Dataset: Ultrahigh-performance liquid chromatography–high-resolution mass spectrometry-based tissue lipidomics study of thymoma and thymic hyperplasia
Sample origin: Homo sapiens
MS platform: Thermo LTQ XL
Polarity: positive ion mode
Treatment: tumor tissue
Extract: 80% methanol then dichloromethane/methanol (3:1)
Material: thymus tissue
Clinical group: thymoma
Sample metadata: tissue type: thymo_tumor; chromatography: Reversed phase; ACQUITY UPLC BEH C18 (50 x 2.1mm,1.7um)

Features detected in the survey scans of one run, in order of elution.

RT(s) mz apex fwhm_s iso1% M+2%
362 103.123 2.2e4 10 - -
363 532.469 2.7e4 5 - -
363 861.546 1.7e4 11 60 -
364 782.611 4.3e4 5 - -
364 750.563 2.2e4 11 54 -
365 742.574 4.9e4 9 46 -
365 198.164 3.6e4 4 - -
365 818.604 2.2e4 7 53 -
365 492.477 2.2e4 4 - -
366 703.521 7.9e4 4 - -
366 816.588 3.2e4 7 - -
366 812.542 1.7e4 8 - -
366 703.726 4.2e4 13 47 -
366 703.445 3.2e4 4 114 -
366 371.264 2.8e4 5 - -
367 766.573 1.3e5 15 39 -
367 904.589 8.0e4 13 41 18
367 703.768 3.1e4 15 65 37
367 771.549 1.6e4 12 - -
367 704.182 1.5e4 7 - -
368 703.648 1.2e5 14 - -
368 703.497 1.1e5 14 47 16
368 704.633 6.2e4 8 32 -
368 722.546 5.7e4 13 - -
368 703.460 5.4e4 11 55 -
368 703.474 5.1e4 4 69 41
368 707.581 4.0e4 12 - -
368 704.397 2.9e4 11 69 -
368 905.607 2.2e4 4 - -
368 703.204 2.1e4 9 54 -
368 703.259 2.1e4 11 - -
368 703.890 2.0e4 11 - -
368 703.221 1.9e4 6 - -
368 704.162 1.7e4 10 - -
368 817.591 1.5e4 13 - -
369 703.526 1.6e5 15 40 15
369 704.549 1.6e5 12 23 21
369 703.633 1.5e5 13 35 13
369 703.515 1.4e5 5 47 18
369 703.674 8.2e4 12 39 21
369 725.569 3.0e4 5 - -
369 773.537 2.9e4 12 - -
369 703.282 2.7e4 10 121 -
369 705.748 2.6e4 14 41 -
369 716.052 2.6e4 9 - -
369 704.412 2.2e4 13 91 -
369 715.057 1.8e4 12 - -
369 703.928 1.7e4 12 104 -
370 685.566 3.7e4 11 - -
370 703.879 2.3e4 10 80 -
370 703.952 1.9e4 11 94 -
370 703.919 1.8e4 10 99 -
370 703.969 1.8e4 11 115 -
370 702.576 1.7e4 13 100 -
370 703.911 1.7e4 12 105 -
370 705.653 1.6e4 11 - -
370 705.366 1.5e4 6 - -
371 156.241 1.6e5 7 - -
371 156.353 1.1e5 7 - -
371 723.047 6.6e4 9 - -
371 176.021 4.3e4 11 - -
371 703.851 3.8e4 6 52 -
371 796.582 3.7e4 18 74 -
371 703.820 2.6e4 10 64 -
371 704.111 2.1e4 9 131 -
371 723.549 2.1e4 13 - -
371 704.223 2.1e4 10 81 -
371 703.870 2.0e4 11 95 -
371 752.557 2.0e4 10 - -
371 704.011 1.9e4 6 - -
371 698.190 1.6e4 12 - -
371 704.129 1.6e4 11 - -
372 703.354 3.6e4 6 190 -
372 703.793 3.5e4 8 59 -
372 200.034 3.2e4 10 - -
372 703.328 2.8e4 12 93 -
372 703.862 2.6e4 14 71 -
372 704.441 2.5e4 9 55 -
372 704.364 2.4e4 9 84 -
372 703.299 2.3e4 8 - -
372 703.981 2.0e4 11 101 -
372 704.017 2.0e4 9 101 -
372 703.235 1.8e4 11 - -
372 703.178 1.7e4 11 - -
372 156.463 1.6e4 6 - -
373 704.601 1.6e5 17 - -
373 703.514 1.2e5 8 - -
373 703.506 1.1e5 9 40 -
373 175.896 7.5e4 15 16 -
373 703.453 7.1e4 11 50 19
373 703.702 5.8e4 11 35 21
373 198.167 4.7e4 5 - -
373 703.433 4.6e4 12 84 -
373 703.334 3.2e4 7 82 -
373 703.369 3.0e4 13 172 -
373 800.119 2.0e4 38 - -
373 703.990 1.9e4 10 86 -
373 704.305 1.9e4 6 73 -
373 728.520 1.9e4 20 - -
373 703.247 1.9e4 14 - -
373 704.000 1.8e4 10 115 -
373 704.248 1.8e4 10 110 -
373 1066.344 1.7e4 9 105 -
373 768.578 1.6e4 15 - -
373 703.096 1.5e4 4 - -
374 703.624 1.5e5 10 50 12
374 703.655 1.1e5 17 38 14
374 703.640 1.1e5 16 - -
374 704.497 5.3e4 9 - -
374 176.147 3.4e4 15 - -
374 708.557 2.9e4 10 - -
374 715.551 2.5e4 13 - -
374 890.573 2.4e4 12 43 -
374 703.961 2.3e4 11 91 -
374 705.542 1.8e4 9 - -
374 1074.330 1.7e4 9 86 -
374 705.556 3.7e4 8 - -
374 704.120 2.0e4 10 175 -
374 703.193 1.7e4 7 - -
374 753.561 1.5e4 8 - -
375 776.579 4.0e4 10 40 -
375 703.840 3.5e4 11 56 -
375 707.585 3.2e4 14 - -
375 706.513 3.1e4 11 - -
375 703.308 3.0e4 10 94 -
375 703.855 2.3e4 5 - -
375 703.318 2.1e4 11 136 -
375 703.270 2.0e4 11 - -
375 816.573 1.7e4 7 - -
376 704.646 4.0e4 16 - -
376 806.546 1.6e4 4 - -
377 703.516 8.8e4 6 50 -
377 888.595 2.6e4 6 - -
377 686.570 1.8e4 13 - -
378 732.536 1.1e5 10 30 -
378 732.509 4.3e4 20 - -
378 732.603 3.7e4 16 45 -
378 812.541 2.9e4 12 64 -
379 783.548 1.3e5 4 - -
379 732.579 9.6e4 14 49 -
379 732.524 9.2e4 23 37 -
379 185.377 3.0e4 11 - -
379 768.546 2.0e4 10 - -
379 732.472 1.8e4 7 - -
380 804.549 1.4e5 10 52 -
380 768.591 1.0e5 9 36 14
380 732.587 1.0e5 16 41 -
380 784.540 6.6e4 11 - -
380 783.459 5.0e4 3 - -
380 200.028 4.5e4 9 - -
380 733.520 3.6e4 7 - -
380 732.493 3.3e4 8 - -
380 429.525 2.9e4 7 - -
380 819.607 2.8e4 10 - -
380 762.047 2.5e4 4 77 -
380 966.429 2.5e4 11 - -
380 618.515 2.0e4 11 - -
380 732.650 2.0e4 6 - -
380 782.103 1.9e4 7 - -
381 782.656 1.4e5 13 55 21
381 783.640 9.8e4 4 41 -
381 782.423 8.5e4 10 37 -
381 782.709 8.2e4 12 58 -
381 782.440 8.1e4 11 45 -
381 782.725 7.7e4 6 59 -
381 783.679 6.7e4 10 52 -
381 782.361 6.4e4 10 95 -
381 782.394 5.8e4 11 121 -
381 782.797 5.5e4 5 55 -
381 782.345 4.7e4 13 223 -
381 424.451 3.8e4 15 - -
381 782.280 3.5e4 10 114 -
381 793.561 3.2e4 12 94 -
381 783.793 2.6e4 10 - -
381 783.887 2.1e4 7 - -
381 754.062 1.8e4 8 - -
381 189.238 1.7e4 10 - -
381 241.609 1.5e4 5 - -
381 173.907 1.4e5 3 - -
381 782.468 1.1e5 11 44 -
381 820.524 6.2e4 10 63 -
381 783.748 3.5e4 6 - -
381 783.845 3.3e4 6 - -
381 782.255 3.3e4 8 - -
381 801.540 2.9e4 8 100 -
381 782.861 2.5e4 3 - -
381 782.949 2.5e4 6 147 -
381 783.391 2.4e4 10 188 -
381 784.783 2.0e4 3 162 -
381 785.201 1.6e4 7 - -
382 782.484 1.2e5 13 55 -
382 782.474 1.2e5 12 43 -
382 782.666 1.1e5 12 48 26
382 195.770 5.2e4 10 - -
382 782.329 4.5e4 11 90 -
382 782.904 3.6e4 10 118 -
382 782.849 3.5e4 6 - -
382 781.575 3.5e4 10 - -
382 782.206 3.2e4 8 - -
382 783.811 3.2e4 8 48 -
382 783.853 3.1e4 13 - -
382 782.065 3.0e4 7 209 -
382 793.574 2.2e4 5 - -
382 782.092 2.2e4 6 - -
382 1184.845 1.9e4 8 - -
382 784.768 1.8e4 9 - -
382 782.973 1.7e4 8 - -
382 783.235 1.6e4 7 - -
383 173.796 1.7e5 5 - -
383 818.603 5.1e4 9 - -
383 783.689 4.3e4 11 - -
383 782.263 4.1e4 10 122 -
383 783.001 3.5e4 9 - -
383 782.296 2.8e4 12 - -
383 866.519 2.6e4 4 - -
383 782.942 2.5e4 14 72 -
383 783.157 2.1e4 11 - -
384 722.512 1.2e5 10 41 -
384 195.645 1.1e5 14 16 -
384 195.896 4.8e4 16 - -
384 782.287 4.4e4 9 138 -
384 782.865 4.1e4 4 62 -
384 782.850 4.0e4 4 63 -
384 782.336 3.9e4 10 109 -
384 782.270 3.5e4 5 113 -
384 782.313 3.5e4 12 124 -
384 792.541 3.1e4 11 - -
384 782.180 3.1e4 6 - -
384 784.737 2.6e4 9 - -
384 783.828 2.5e4 7 - -
384 174.018 2.4e4 6 - -
384 776.255 2.2e4 13 - -
384 618.502 2.2e4 5 - -
384 788.968 2.1e4 10 - -
384 315.564 2.0e4 8 - -
384 783.085 2.0e4 8 192 -
384 785.415 1.8e4 3 - -
384 784.953 1.6e4 8 - -
385 782.371 5.7e4 11 50 -
385 782.320 5.1e4 7 80 -
385 782.303 4.3e4 10 - -
385 782.235 4.0e4 12 - -
385 782.982 2.9e4 10 75 -
385 782.174 2.8e4 9 - -
385 782.188 2.7e4 8 - -
385 782.962 2.6e4 7 - -
385 783.819 2.4e4 9 - -
385 784.478 1.9e4 10 - -
385 774.543 1.6e4 22 - -
386 784.706 3.8e4 6 - -
386 782.893 3.3e4 11 65 -
386 782.157 2.8e4 9 - -
386 816.551 1.6e4 10 - -
387 783.635 8.9e4 6 20 -
387 198.167 8.0e4 10 - -
387 808.648 7.2e4 10 - -
387 782.378 5.0e4 6 52 -
387 198.857 3.2e4 10 - -
387 176.686 2.6e4 8 - -
388 809.552 1.3e5 11 - -
388 808.516 9.4e4 11 49 -
388 809.538 5.5e4 10 - -
388 808.435 3.7e4 9 56 -
388 732.496 3.4e4 22 - -
388 783.436 3.3e4 6 - -
388 732.621 2.9e4 14 - -
388 782.865 2.3e4 6 - -
388 809.735 2.0e4 8 - -
388 809.639 5.4e4 7 - -
388 703.497 4.1e4 7 - -
388 809.498 3.5e4 9 - -
388 732.479 3.2e4 11 - -
388 814.549 2.3e4 9 - -
388 176.797 2.2e4 8 - -
388 200.024 1.7e4 10 - -
388 198.979 1.6e4 6 - -
388 283.839 1.5e4 14 - -
389 703.507 3.4e4 13 - -
389 740.559 3.2e4 9 - -
389 183.141 2.4e4 21 - -
389 809.744 2.2e4 5 - -
389 198.985 1.6e4 7 - -
389 304.300 1.6e4 14 - -
390 782.523 1.0e5 7 - -
390 830.565 7.0e4 8 53 -
390 202.149 6.3e4 11 - -
390 811.610 5.5e4 6 - -
390 704.531 4.0e4 8 - -
390 809.647 3.5e4 11 - -
390 754.577 3.3e4 8 66 -
390 202.400 3.2e4 10 - -
390 808.842 1.9e4 7 - -
390 783.452 1.8e4 6 - -
391 809.658 5.6e4 10 - -
391 808.461 4.1e4 8 - -
391 846.539 4.0e4 9 52 -
391 808.445 3.7e4 9 78 -
391 808.722 3.7e4 9 59 -
391 861.618 2.8e4 6 - -
391 537.506 1.6e4 10 - -
392 808.630 1.6e5 5 - -
392 782.614 1.6e5 4 - -
392 904.589 6.8e4 8 52 -
392 808.487 4.6e4 9 - -
392 808.707 4.4e4 10 62 -
392 754.536 4.0e4 8 - -
392 884.616 3.0e4 12 76 -
392 726.559 2.4e4 5 - -
393 732.589 7.3e4 15 - -
393 703.537 7.1e4 10 42 -
393 808.470 5.2e4 8 - -
393 703.523 4.7e4 6 - -
393 808.696 4.5e4 10 60 -
393 732.513 4.1e4 5 - -
393 703.483 3.5e4 8 - -
393 810.631 3.0e4 9 - -
393 703.682 2.5e4 8 - -
393 732.636 2.1e4 18 - -
393 732.648 2.1e4 5 - -
393 786.526 2.1e4 13 - -
393 780.635 1.5e4 7 - -
394 703.665 3.5e4 4 44 -
394 703.707 1.8e4 7 - -
395 928.588 4.8e4 8 51 -
395 703.642 4.7e4 10 43 -
395 703.509 3.5e4 7 - -
395 703.557 9.8e4 5 - -
395 732.530 6.3e4 5 - -
395 192.610 1.7e4 6 - -
395 195.747 1.7e4 3 - -
395 171.128 1.6e4 4 - -
396 816.588 3.8e4 10 43 -
396 758.252 3.5e4 5 - -
396 760.502 2.3e4 4 - -
397 758.483 1.6e5 14 - -
397 780.550 1.5e5 10 48 -
397 759.690 6.8e4 16 - -
397 758.264 5.7e4 12 - -
397 758.843 5.2e4 7 - -
397 758.327 4.7e4 14 104 -
397 818.604 3.1e4 6 - -
397 760.026 2.0e4 8 - -
398 759.460 6.6e4 16 69 -
398 796.523 5.3e4 13 58 -
398 837.608 3.6e4 13 - -
398 758.918 3.3e4 16 68 -
398 758.167 3.0e4 10 - -
399 758.474 1.7e5 16 44 19
399 758.657 1.6e5 16 52 -
399 759.521 1.3e5 14 - -
399 759.674 6.7e4 16 - -
399 758.869 5.8e4 8 38 -
399 758.856 5.4e4 12 57 -
399 758.909 4.9e4 5 123 -
399 273.494 4.3e4 8 - -
399 757.573 4.2e4 10 65 -
399 758.958 3.9e4 10 - -
399 758.980 3.8e4 15 62 81
399 758.229 3.4e4 11 - -
399 759.214 3.1e4 7 - -
399 758.113 2.9e4 9 - -
399 759.047 2.9e4 9 105 -
399 759.823 2.6e4 8 - -
399 758.018 2.5e4 9 - -
399 760.830 2.3e4 9 - -
399 759.927 2.2e4 7 132 -
399 766.167 2.2e4 12 - -
399 1148.841 1.7e4 5 - -
400 168.685 1.1e5 4 - -
400 200.030 6.9e4 16 - -
400 758.315 5.4e4 9 91 -
400 758.831 5.2e4 13 55 -
400 758.286 4.9e4 10 119 -
400 769.558 4.7e4 5 70 -
400 759.055 3.6e4 9 111 -
400 777.541 3.5e4 11 111 -
400 759.810 3.4e4 10 68 -
400 759.174 3.3e4 21 - -
400 966.402 3.3e4 8 - -
400 842.521 3.0e4 11 - -
400 759.204 2.8e4 12 - -
400 758.139 2.4e4 9 - -
400 761.022 2.2e4 7 - -
400 757.994 2.2e4 7 - -
400 315.563 2.0e4 8 - -
400 792.669 1.9e4 22 - -
400 761.390 1.8e4 9 - -
400 283.548 1.6e4 24 - -
400 758.005 1.6e4 8 - -
401 189.770 7.7e4 11 - -
401 758.273 6.2e4 9 107 -
401 189.896 6.1e4 21 - -
401 758.799 5.8e4 8 55 -
401 758.892 4.2e4 9 95 -
401 758.902 3.9e4 15 104 -
401 758.213 3.3e4 9 60 -
401 759.903 2.9e4 8 112 -
401 774.542 2.8e4 17 - -
401 752.543 2.7e4 18 - -
401 759.266 2.6e4 10 138 -
